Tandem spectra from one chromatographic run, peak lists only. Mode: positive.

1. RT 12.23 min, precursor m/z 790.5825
130.9636		15
195.0051		13
195.0245		14
216.9247		17
226.9497		32
233.0845		16
302.0042		15
310.9164		15
352.8871		14
426.2902		14
472.8804		14
495.8080		16
498.8580		15
618.4553		14
748.9848		15
787.5778		28
788.5967		18
790.5756		100

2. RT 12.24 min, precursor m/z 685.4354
107.9691		30
159.9746		33
209.0943		30
216.9218		32
221.0224		37
226.9535		56
239.0551		90
297.1179		30
312.0329		32
313.1262		33
352.1965		35
447.2852		30
465.2429		62
497.2909		35
577.3692		76
619.4265		33
678.1270		30
685.4341		100

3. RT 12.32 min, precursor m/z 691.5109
123.0495		5
176.0994		4
177.1271		4
226.9502		10
282.3131		4
352.8971		7
353.1206		6
465.2454		5
467.3077		4
497.9662		4
577.3672		14
578.3699		11
578.4008		7
579.3856		13
579.4792		4
580.3831		9
689.4960		93
691.5090		100

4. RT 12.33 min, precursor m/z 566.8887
148.9576		13
151.1443		14
205.0215		12
217.0805		12
221.9638		13
226.9511		100
227.9537		13
228.9572		21
282.2497		13
294.9366		25
298.0240		16
312.3203		14
362.9305		20
363.9602		12
367.1719		14
430.9369		14
524.0960		15
564.6355		13

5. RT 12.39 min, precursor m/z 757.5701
87.0428		15
87.0929		18
115.0855		14
134.0876		13
200.1243		15
215.1432		16
216.9147		15
226.9519		22
298.0313		14
370.0999		13
411.2600		13
554.7834		15
561.3816		18
689.4996		22
691.5099		32
692.5316		17
755.5370		13
757.5714		100

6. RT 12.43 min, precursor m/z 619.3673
51.0766		18
90.9778		19
135.0053		19
136.8944		14
158.9635		15
216.9210		15
226.9531		20
233.0727		17
276.9283		15
310.3191		20
395.0632		15
570.8600		17
573.3575		46
616.5920		20
617.3912		17
617.4675		86
617.5258		16
619.3641		100

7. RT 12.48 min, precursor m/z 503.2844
149.0962		13
179.0747		12
184.8912		14
195.1722		15
216.9228		12
229.0359		13
231.0893		12
242.8981		12
318.8682		16
369.2325		21
369.9624		15
378.7665		15
397.2318		15
457.2789		49
457.3213		13
459.2673		16
501.3336		19
503.2831		100

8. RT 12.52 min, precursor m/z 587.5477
90.9760		14
135.0025		10
147.0755		12
148.0341		10
158.9620		23
179.0339		11
200.9482		10
214.0066		11
216.9227		12
226.9786		11
245.0643		11
256.9131		12
327.1804		10
393.0726		14
580.7557		11
585.4388		12
585.5385		10
587.5456		100

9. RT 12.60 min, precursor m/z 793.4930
196.0143		14
222.1239		15
226.9537		23
245.2177		13
279.0865		15
284.2606		12
297.0949		12
353.1611		15
362.9251		14
471.0283		15
510.2944		13
592.0174		15
678.4621		14
789.5509		23
790.5739		80
791.4937		14
791.5714		69
793.4902		100

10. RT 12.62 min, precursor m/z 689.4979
161.1113		14
216.9166		18
226.9519		29
258.9143		13
282.8249		13
338.0620		15
423.9221		12
465.0937		14
577.3668		20
578.3868		17
579.3989		20
612.5515		13
643.4633		12
685.4384		14
686.4445		23
687.0059		14
687.4332		20
689.4966		100

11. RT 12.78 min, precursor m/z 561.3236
95.0820		10
110.9913		16
242.1170		10
300.8992		14
310.3062		11
331.8465		11
393.1952		12
446.7810		14
486.3228		14
503.2803		10
512.5721		13
514.1981		11
515.3270		23
550.5847		9
558.4255		10
559.3789		89
559.5049		38
561.3188		100

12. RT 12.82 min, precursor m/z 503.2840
172.0789		9
175.0328		9
183.0711		11
312.0750		12
350.7259		10
400.2288		9
411.2741		13
435.2443		8
435.3439		12
438.1981		12
447.3125		9
457.2766		48
457.4090		15
458.2759		19
458.2869		16
470.3561		11
501.7317		11
503.2852		100

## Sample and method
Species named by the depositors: Homo sapiens
Acquired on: maXis
Study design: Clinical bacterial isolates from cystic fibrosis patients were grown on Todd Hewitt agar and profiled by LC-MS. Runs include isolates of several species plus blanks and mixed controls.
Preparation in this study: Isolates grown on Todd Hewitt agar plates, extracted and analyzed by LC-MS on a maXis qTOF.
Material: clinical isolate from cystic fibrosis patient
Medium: Todd Hewitt agar
Project: CF Strains Todd Hewitt Agar
Keywords: Cystic fibrosis, bacterial isolates
Repository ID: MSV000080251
